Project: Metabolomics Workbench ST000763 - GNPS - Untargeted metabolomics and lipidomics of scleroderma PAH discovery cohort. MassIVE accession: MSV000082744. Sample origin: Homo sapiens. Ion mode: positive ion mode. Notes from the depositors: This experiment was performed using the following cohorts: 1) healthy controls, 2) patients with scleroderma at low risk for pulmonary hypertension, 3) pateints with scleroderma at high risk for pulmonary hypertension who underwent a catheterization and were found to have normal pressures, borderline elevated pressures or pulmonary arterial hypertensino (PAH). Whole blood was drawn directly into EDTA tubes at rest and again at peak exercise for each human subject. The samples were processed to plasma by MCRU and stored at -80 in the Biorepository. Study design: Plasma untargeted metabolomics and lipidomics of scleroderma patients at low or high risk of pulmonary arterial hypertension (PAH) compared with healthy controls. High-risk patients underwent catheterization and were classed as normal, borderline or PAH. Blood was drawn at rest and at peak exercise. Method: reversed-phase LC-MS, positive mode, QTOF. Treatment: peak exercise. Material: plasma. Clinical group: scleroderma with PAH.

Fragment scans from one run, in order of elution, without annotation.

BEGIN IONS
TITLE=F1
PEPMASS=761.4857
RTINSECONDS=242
179.1065 4
219.1743 87
688.3941 4
744.4534 12
761.4842 100
END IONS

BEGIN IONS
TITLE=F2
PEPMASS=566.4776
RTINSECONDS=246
88.0776 3
88.1131 31
369.3514 100
419.3528 7
461.3684 5
479.3749 40
END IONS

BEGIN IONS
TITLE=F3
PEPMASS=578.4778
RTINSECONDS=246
100.1127 5
153.0553 3
265.1801 4
293.2095 4
307.2283 4
321.2424 5
391.3241 4
419.3507 21
461.3627 14
479.3744 99
525.4639 4
543.4749 16
561.4855 48
578.4809 100
END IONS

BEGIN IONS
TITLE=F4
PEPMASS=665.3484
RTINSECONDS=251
119.0869 17
133.0657 20
237.1650 27
279.1229 9
411.1671 7
411.1927 6
441.1998 13
443.1512 5
531.2807 8
545.2687 5
561.2084 5
605.4194 7
620.2863 15
665.3489 100
END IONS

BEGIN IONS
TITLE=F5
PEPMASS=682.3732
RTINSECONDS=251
119.0856 19
133.0657 11
237.1673 12
307.1143 12
413.1926 6
441.1949 16
531.2744 14
545.2529 10
619.4022 8
622.4126 9
637.3115 11
641.2772 100
665.3437 74
682.3700 31
END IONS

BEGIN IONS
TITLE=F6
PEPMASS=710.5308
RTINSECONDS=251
100.1144 4
119.0846 5
133.0650 4
237.1659 6
279.1251 3
307.1233 3
429.1884 3
441.1940 4
531.2760 4
611.4032 3
611.4290 9
625.4125 3
665.3431 18
710.5343 100
END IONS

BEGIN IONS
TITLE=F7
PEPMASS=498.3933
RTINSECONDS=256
83.0899 5
88.1122 2
100.1132 37
199.0753 6
299.1609 12
372.9725 25
378.2759 5
399.2524 47
445.4070 2
463.1078 5
463.4080 3
481.3552 2
481.3813 4
498.3947 100
END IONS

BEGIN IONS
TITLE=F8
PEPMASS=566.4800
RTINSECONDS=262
88.1132 11
100.1134 4
379.3599 15
381.3412 20
407.3498 6
415.2886 3
421.3698 22
431.3477 5
449.3672 7
467.3721 5
479.3756 13
548.3707 8
549.3524 5
566.4823 100
END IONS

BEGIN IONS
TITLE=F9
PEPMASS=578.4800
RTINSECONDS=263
419.3592 5
479.3731 13
525.4641 9
543.4764 27
561.4854 100
END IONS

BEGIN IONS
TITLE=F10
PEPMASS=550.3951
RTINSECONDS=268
165.0901 93
205.1220 3
429.3719 40
470.3460 3
533.4186 5
550.3937 100
END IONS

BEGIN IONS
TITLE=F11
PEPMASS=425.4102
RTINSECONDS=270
88.0774 47
88.1135 100
100.1151 6
326.2898 7
407.8017 3
408.3320 4
425.4082 39
END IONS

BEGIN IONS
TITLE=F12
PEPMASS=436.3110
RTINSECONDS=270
149.0230 48
167.0342 10
261.1460 3
279.1593 8
280.1205 3
376.2866 7
391.2854 49
418.1638 3
419.1649 100
419.3151 10
END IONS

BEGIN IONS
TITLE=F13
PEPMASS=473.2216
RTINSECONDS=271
147.0202 17
147.1169 4
165.0304 7
210.9915 5
229.0026 7
305.0341 8
361.0972 17
417.1584 100
473.2211 44
END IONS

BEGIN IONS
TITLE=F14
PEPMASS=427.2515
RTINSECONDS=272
88.1099 2
100.1135 3
101.1109 3
101.1223 2
164.9857 11
179.0026 12
205.0241 1
247.0641 10
261.0820 7
262.8765 1
329.1474 3
367.0356 2
410.4139 3
427.2510 100
END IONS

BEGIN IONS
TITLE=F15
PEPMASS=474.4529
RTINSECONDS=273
147.0204 10
165.0313 4
229.0033 4
361.0965 4
362.1007 9
417.1596 24
418.1633 100
END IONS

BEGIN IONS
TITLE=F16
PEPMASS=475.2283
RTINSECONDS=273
147.0200 7
307.0376 3
362.1010 3
363.1045 8
417.1581 6
418.1625 28
419.1647 100
475.2280 65
END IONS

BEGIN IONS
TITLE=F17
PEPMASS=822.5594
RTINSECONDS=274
184.0732 16
763.4893 3
787.4963 2
804.5504 70
822.5604 100
END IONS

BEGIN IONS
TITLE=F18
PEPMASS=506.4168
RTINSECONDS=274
88.0768 19
88.1136 94
100.1135 4
116.1485 3
321.0243 3
321.0396 4
336.1636 3
377.0946 14
433.1552 17
489.1983 7
489.2262 17
506.4177 100
END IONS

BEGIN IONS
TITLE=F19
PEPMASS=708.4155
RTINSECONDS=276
88.0767 10
88.1135 100
509.1842 4
565.2526 4
621.3088 36
706.1519 7
END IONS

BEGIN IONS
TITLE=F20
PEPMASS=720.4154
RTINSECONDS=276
55.0577 1
83.0871 2
100.1133 20
509.1840 2
565.2447 1
621.3090 25
718.1136 2
720.4117 100
END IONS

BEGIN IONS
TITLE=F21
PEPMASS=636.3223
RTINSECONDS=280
509.1859 22
565.2476 21
619.2872 19
619.4010 6
621.3079 100
636.3260 11
END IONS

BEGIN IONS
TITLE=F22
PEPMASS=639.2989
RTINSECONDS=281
223.0511 5
272.2089 6
279.1142 6
280.1176 5
335.1769 8
336.1805 9
453.1218 8
454.1255 10
509.1836 17
510.1868 24
565.2468 10
566.2488 34
621.3090 9
622.3107 100
END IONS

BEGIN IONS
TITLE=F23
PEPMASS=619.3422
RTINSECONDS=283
119.0900 13
157.1022 5
265.0948 70
281.0974 39
337.1554 100
339.2640 29
373.2057 30
431.1415 32
477.1443 8
509.1999 18
515.3333 18
565.2318 83
619.3381 19
END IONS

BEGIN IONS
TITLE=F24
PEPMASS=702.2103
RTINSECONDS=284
207.0323 3
223.0619 10
266.9992 10
281.0527 14
297.0816 7
341.0180 22
355.0705 51
371.1023 50
429.0909 34
445.1214 35
643.2887 17
644.2955 20
667.1815 10
702.2123 100
END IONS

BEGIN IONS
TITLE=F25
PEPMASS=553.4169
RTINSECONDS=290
59.0639 22
100.1136 2
166.0937 1
433.2612 3
466.2220 2
493.2514 4
493.2821 2
493.3394 1
500.4489 3
518.4680 2
535.4512 2
535.4799 2
536.4769 3
553.4191 100
END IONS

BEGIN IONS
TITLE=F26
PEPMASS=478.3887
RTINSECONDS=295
88.0767 13
88.1134 91
478.3826 100
END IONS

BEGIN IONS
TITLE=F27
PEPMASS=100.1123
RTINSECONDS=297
53.0412 4
55.0580 100
83.0880 71
100.1146 62
END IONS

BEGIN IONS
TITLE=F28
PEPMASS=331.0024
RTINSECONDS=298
91.0549 71
92.0604 24
98.9844 100
149.0237 69
150.0271 26
174.9951 27
176.9904 35
206.0862 49
240.0696 16
252.9955 35
254.9980 24
262.9783 16
314.1468 97
330.9995 89
END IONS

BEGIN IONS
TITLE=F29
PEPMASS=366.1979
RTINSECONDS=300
84.0854 8
88.1119 32
149.0219 6
181.0603 15
201.0433 9
223.1052 10
279.0935 100
282.1851 12
284.2934 34
324.1761 8
324.1960 7
331.2570 9
349.3094 12
366.1995 56
END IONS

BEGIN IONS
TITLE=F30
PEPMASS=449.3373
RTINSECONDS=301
59.0628 52
232.1441 2
350.3438 16
366.1978 4
389.3495 2
432.3692 2
449.3393 100
END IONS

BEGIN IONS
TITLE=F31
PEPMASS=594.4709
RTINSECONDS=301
83.0882 2
100.1130 29
177.0905 2
275.2161 3
315.3057 6
397.3876 2
403.3518 6
443.3348 8
477.3852 8
487.0426 2
487.0675 4
531.4701 7
559.4727 6
594.4687 100
END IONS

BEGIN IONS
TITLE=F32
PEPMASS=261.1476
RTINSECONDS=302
88.1115 9
98.9766 100
99.9780 28
140.0007 50
141.0066 33
158.9972 33
159.0336 30
159.9994 41
160.0384 29
200.0647 8
201.0604 11
201.0742 8
244.1224 9
244.1423 18
END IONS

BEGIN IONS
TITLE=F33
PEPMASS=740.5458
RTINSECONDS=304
88.1132 20
359.2611 18
514.4657 34
557.4744 18
617.4134 21
638.4559 26
639.4552 37
680.5359 37
681.4601 22
697.5128 75
697.5388 52
698.5292 100
698.5606 25
722.5114 34
END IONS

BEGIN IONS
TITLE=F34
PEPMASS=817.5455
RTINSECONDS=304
163.1118 6
219.1739 8
470.2238 3
503.2951 9
576.2689 17
632.3305 26
688.3975 60
697.5258 4
713.4883 17
744.4640 14
757.5318 10
759.5746 10
800.5239 4
817.5517 100
END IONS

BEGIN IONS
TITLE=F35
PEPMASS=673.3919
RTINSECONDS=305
97.1053 3
184.0703 100
656.5480 24
673.3916 25
END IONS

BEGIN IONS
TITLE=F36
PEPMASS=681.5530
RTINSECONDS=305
468.4740 2
474.4706 1
492.4817 2
498.4853 16
509.1820 1
565.2441 2
621.3036 6
622.4792 30
681.5513 100
END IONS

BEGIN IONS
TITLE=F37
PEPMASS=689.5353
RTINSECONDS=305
184.0721 11
185.0726 3
198.0904 7
498.4863 12
503.3038 2
514.4663 8
591.5197 3
622.4764 26
638.4498 20
680.5497 3
681.5524 67
689.5439 100
END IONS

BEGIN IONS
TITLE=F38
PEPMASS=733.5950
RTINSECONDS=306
184.0737 28
675.5422 100
733.5952 17
END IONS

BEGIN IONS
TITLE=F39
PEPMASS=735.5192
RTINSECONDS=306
184.0728 22
185.0765 6
638.4496 4
676.5493 14
677.5480 100
697.5252 11
705.5082 7
735.5224 25
END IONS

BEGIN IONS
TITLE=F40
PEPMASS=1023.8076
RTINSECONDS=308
184.0741 15
514.4637 6
518.4981 4
519.4981 8
638.4485 14
675.5449 100
697.5255 79
698.5242 8
699.5281 5
1003.3449 5
1005.6550 13
END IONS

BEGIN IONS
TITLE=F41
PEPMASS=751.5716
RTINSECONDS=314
184.0725 29
568.4360 1
596.3317 1
665.4919 2
692.4442 5
692.5001 2
697.5367 2
701.5568 3
720.5377 3
723.5331 3
724.5391 3
733.5188 2
749.1379 2
751.5701 100
END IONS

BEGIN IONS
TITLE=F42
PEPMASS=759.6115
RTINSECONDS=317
184.0735 26
701.5585 100
759.6020 23
END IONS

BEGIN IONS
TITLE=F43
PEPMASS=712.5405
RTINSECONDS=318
59.0623 31
119.0855 6
184.0727 41
518.4985 5
529.4781 5
540.4760 26
653.4524 30
664.4687 39
701.5599 100
710.2075 5
END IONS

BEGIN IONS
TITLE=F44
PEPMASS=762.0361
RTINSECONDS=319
184.0730 18
540.4731 6
664.4654 12
665.4730 6
701.5719 15
702.4871 9
702.5704 8
703.5609 46
704.5745 6
723.5443 50
724.5399 24
731.5220 11
732.0243 33
762.0336 100
END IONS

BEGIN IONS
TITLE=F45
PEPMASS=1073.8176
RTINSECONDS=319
540.4764 3
664.4650 12
723.5394 100
724.5459 5
1073.8180 73
END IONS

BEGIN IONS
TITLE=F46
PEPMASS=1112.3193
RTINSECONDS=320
664.4787 10
665.4805 7
665.5024 4
701.5708 14
702.5513 11
723.5420 100
724.5415 31
741.5330 5
800.5341 7
1052.6259 11
1068.4497 5
1082.3024 9
1091.6462 6
1092.0017 4
END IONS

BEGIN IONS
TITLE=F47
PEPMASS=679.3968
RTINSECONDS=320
59.0633 41
184.0729 100
185.0769 30
186.0784 10
621.3510 25
END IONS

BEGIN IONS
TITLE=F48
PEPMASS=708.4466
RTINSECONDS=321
88.0771 5
88.1131 73
494.4945 6
495.4956 7
501.4820 7
518.4903 6
519.4850 5
524.4940 5
525.5052 41
621.3469 100
648.4880 7
649.4958 61
678.9880 6
691.4821 6
END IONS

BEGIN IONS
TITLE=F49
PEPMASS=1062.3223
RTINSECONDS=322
601.5237 9
616.1751 23
640.4705 14
665.4783 14
699.5422 22
700.5333 11
701.5654 16
712.5471 7
723.5256 23
723.5484 69
724.5492 37
725.5248 10
1000.4467 8
1062.3167 100
END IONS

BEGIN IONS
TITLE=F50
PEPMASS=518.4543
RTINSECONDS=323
83.0884 2
88.1108 24
100.1139 18
151.0796 2
167.0750 6
403.3654 3
419.3538 27
431.3573 63
518.4481 100
END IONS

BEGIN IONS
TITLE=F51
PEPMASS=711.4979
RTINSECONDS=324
528.4758 60
652.4680 100
END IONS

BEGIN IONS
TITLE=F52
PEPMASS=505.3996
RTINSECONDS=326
59.0635 51
100.1138 2
392.2314 5
445.2255 3
463.3660 2
463.3964 2
505.4023 100
END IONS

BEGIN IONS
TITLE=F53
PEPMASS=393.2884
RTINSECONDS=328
71.0869 8
72.0921 6
100.1192 6
149.0239 100
150.0257 70
151.0272 55
167.0340 9
168.0381 15
169.0418 8
281.1690 20
310.1570 7
355.2475 4
364.2465 24
393.2852 45
END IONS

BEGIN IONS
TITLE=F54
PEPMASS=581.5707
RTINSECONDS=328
59.0629 4
264.2664 55
281.2427 6
282.2769 8
414.3056 6
446.4244 4
446.4512 10
464.4467 100
482.4661 33
546.4813 6
564.5070 6
581.5771 8
END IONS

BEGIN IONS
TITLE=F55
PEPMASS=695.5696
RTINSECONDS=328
506.4933 1
512.5021 11
580.5389 11
636.4937 26
693.3581 1
695.5649 100
END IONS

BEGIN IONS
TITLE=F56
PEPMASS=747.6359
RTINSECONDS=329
184.0735 26
689.5577 100
END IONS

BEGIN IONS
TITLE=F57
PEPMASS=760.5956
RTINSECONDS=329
184.0730 92
185.0750 9
575.4991 10
619.4825 3
701.4744 4
701.5598 11
702.5598 100
711.5394 6
724.5513 6
758.1452 5
END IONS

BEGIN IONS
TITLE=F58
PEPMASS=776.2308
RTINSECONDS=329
184.0733 65
185.0776 17
281.0512 14
341.0199 11
355.0718 31
371.1000 32
429.0925 22
445.1201 18
503.1064 12
593.4534 13
617.1833 19
717.4470 23
741.2046 14
776.2285 100
END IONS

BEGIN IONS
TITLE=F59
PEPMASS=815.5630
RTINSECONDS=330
184.0734 10
219.1761 22
233.1896 8
599.4957 4
599.5121 8
626.5133 3
626.5455 4
742.5272 5
749.5488 3
756.5600 4
757.5490 25
798.5273 4
798.5575 4
815.5511 100
END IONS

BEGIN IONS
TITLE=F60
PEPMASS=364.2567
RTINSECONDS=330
88.1128 2
100.1092 4
127.0852 2
162.9474 17
181.0965 2
196.0533 3
222.0162 4
237.1372 7
246.1088 3
250.2593 9
281.1595 4
281.1947 4
355.2562 27
364.2569 100
END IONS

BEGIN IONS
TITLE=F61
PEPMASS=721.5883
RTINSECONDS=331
184.0731 32
185.0768 2
721.5815 100
END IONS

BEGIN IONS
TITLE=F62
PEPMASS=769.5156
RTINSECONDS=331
184.0732 63
310.3127 14
311.3135 12
528.4730 20
586.5146 100
652.4702 40
710.4225 14
710.5092 47
711.5313 65
711.5527 32
712.5464 19
733.5708 16
741.5496 16
741.5685 17
END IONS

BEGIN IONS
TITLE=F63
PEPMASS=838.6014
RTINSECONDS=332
184.0724 13
653.5384 6
753.5206 7
780.5516 100
838.5967 44
END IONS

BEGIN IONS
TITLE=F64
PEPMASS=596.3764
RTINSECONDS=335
184.0704 4
327.0764 6
383.1396 29
439.2002 81
495.2689 75
551.3284 100
END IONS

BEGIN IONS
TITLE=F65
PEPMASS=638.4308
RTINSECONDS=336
88.1132 17
223.0533 4
271.2057 4
279.1162 5
335.1790 6
453.1293 5
509.1872 25
565.2493 24
621.3078 98
638.4283 100
END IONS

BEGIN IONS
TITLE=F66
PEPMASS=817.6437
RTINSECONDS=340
179.1067 19
184.0729 18
219.1738 100
235.1691 6
364.1898 6
526.2954 5
601.5240 3
632.3364 4
688.3974 19
730.5377 78
744.4540 31
759.5671 16
800.5161 5
END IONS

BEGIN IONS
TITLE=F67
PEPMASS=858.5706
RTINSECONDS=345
184.0740 9
544.3425 5
756.5529 2
756.5801 2
757.5591 20
758.5409 2
758.5718 6
759.5588 5
759.5931 2
766.5680 3
778.5466 2
800.5728 15
814.5221 2
858.5697 100
END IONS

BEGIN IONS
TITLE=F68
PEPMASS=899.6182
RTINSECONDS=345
184.0753 5
532.2803 6
533.2796 8
558.2800 9
725.5367 6
725.5601 17
756.5613 6
757.5305 13
757.5587 27
817.5197 7
839.4942 23
839.5365 64
855.5615 37
899.6272 100
END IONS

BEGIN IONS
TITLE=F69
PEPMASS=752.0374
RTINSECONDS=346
184.0732 26
185.0776 6
542.4907 9
595.4484 3
595.4755 17
666.4757 7
693.4488 5
719.4683 18
722.5409 5
725.5584 100
752.0262 7
END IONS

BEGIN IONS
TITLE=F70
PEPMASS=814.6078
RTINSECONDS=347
184.0735 12
756.5534 100
814.6053 25
END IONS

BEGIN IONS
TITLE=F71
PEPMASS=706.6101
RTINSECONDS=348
184.0735 100
185.0766 50
186.0779 41
187.0813 6
688.5727 6
END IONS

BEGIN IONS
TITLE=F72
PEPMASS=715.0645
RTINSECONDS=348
184.0729 53
185.0763 5
502.4980 6
520.5043 4
542.4915 28
543.4930 13
573.4915 5
666.4838 37
667.4872 28
703.5749 100
704.5806 86
715.0607 70
END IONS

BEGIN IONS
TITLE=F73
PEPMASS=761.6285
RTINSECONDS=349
184.0733 25
703.5738 100
761.6237 18
END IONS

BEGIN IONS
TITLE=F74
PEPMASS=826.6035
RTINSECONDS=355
184.0735 26
341.3068 3
627.5358 35
641.5507 5
739.4580 4
768.5536 100
782.5708 8
END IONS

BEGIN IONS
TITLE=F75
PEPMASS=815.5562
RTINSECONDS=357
184.0729 12
628.5378 12
629.5405 11
630.5447 47
674.5212 10
756.5511 7
757.5558 83
815.5508 100
END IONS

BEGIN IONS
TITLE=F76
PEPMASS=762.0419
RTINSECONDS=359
184.0736 10
185.0757 3
502.3312 6
577.5114 4
599.5075 4
621.4858 4
676.5457 2
703.5670 5
703.5872 6
708.4657 2
725.5700 3
744.5418 3
745.5507 4
762.0450 100
END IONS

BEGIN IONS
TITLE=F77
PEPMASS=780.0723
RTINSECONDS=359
184.0738 100
595.4726 8
596.4754 14
597.4948 7
719.4658 5
720.4688 14
721.4746 12
751.5790 11
752.5912 7
END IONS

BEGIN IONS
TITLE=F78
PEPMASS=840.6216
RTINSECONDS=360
184.0739 10
782.5709 100
840.6230 23
END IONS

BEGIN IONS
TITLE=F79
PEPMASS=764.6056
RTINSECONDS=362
184.0736 23
337.2740 4
339.2921 4
579.5342 3
623.5035 100
706.5397 30
706.5914 15
END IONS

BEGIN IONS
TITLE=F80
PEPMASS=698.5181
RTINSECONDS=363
119.0855 20
413.3281 3
547.3992 5
681.4737 100
END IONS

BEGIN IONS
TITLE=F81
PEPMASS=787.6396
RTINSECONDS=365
184.0729 100
185.0766 12
186.0785 4
602.5115 10
603.5160 4
623.4927 4
668.4968 5
727.5674 21
729.5928 82
732.5559 5
733.5802 4
745.4935 4
770.5667 4
782.5639 6
END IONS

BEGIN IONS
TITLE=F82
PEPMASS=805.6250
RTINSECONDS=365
184.0733 27
600.5047 1
621.4833 1
622.4890 4
732.5597 2
745.4811 1
746.4800 5
782.5695 5
787.6097 1
805.6185 100
END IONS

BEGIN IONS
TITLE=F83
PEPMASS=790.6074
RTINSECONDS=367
184.0738 22
605.5441 7
649.5190 28
732.5533 100
END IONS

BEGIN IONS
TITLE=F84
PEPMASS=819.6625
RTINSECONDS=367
184.0732 16
603.5359 12
732.5521 100
806.5704 11
807.5754 7
808.5787 10
809.5892 7
810.5929 3
819.6608 3
END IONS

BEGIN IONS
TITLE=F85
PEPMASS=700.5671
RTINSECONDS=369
236.2385 5
264.2689 32
282.2806 4
502.4966 11
504.5107 3
520.5095 46
538.5198 7
682.5612 100
700.5738 61
END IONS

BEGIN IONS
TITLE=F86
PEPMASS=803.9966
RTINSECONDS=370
184.0737 66
185.0777 7
621.4788 28
745.4781 25
758.5693 23
782.5691 100
783.5694 100
784.5741 48
END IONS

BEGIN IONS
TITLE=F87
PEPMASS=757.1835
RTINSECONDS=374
184.0732 100
185.0792 7
576.5170 6
732.6107 3
754.5417 6
END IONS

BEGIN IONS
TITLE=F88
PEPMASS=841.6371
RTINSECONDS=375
184.0736 11
656.5705 6
758.5694 100
783.5726 6
841.6456 5
END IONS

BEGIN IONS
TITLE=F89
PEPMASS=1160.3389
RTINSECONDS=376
184.0727 7
597.4885 5
721.4808 7
722.4789 6
745.4774 6
758.5658 66
759.5607 7
760.5893 5
768.5848 3
780.5499 100
781.5538 30
782.5656 41
804.5464 47
1160.3341 92
END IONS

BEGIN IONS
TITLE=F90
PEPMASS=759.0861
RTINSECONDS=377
86.0986 4
125.0009 9
184.0736 100
185.0758 4
756.1443 3
END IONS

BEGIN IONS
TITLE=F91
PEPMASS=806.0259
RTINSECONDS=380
184.0737 100
185.0760 6
606.5618 4
623.4763 4
623.5037 13
747.4770 6
747.5015 6
758.5619 4
759.5666 8
760.5802 6
780.5658 12
784.5869 59
785.5851 96
786.5915 42
END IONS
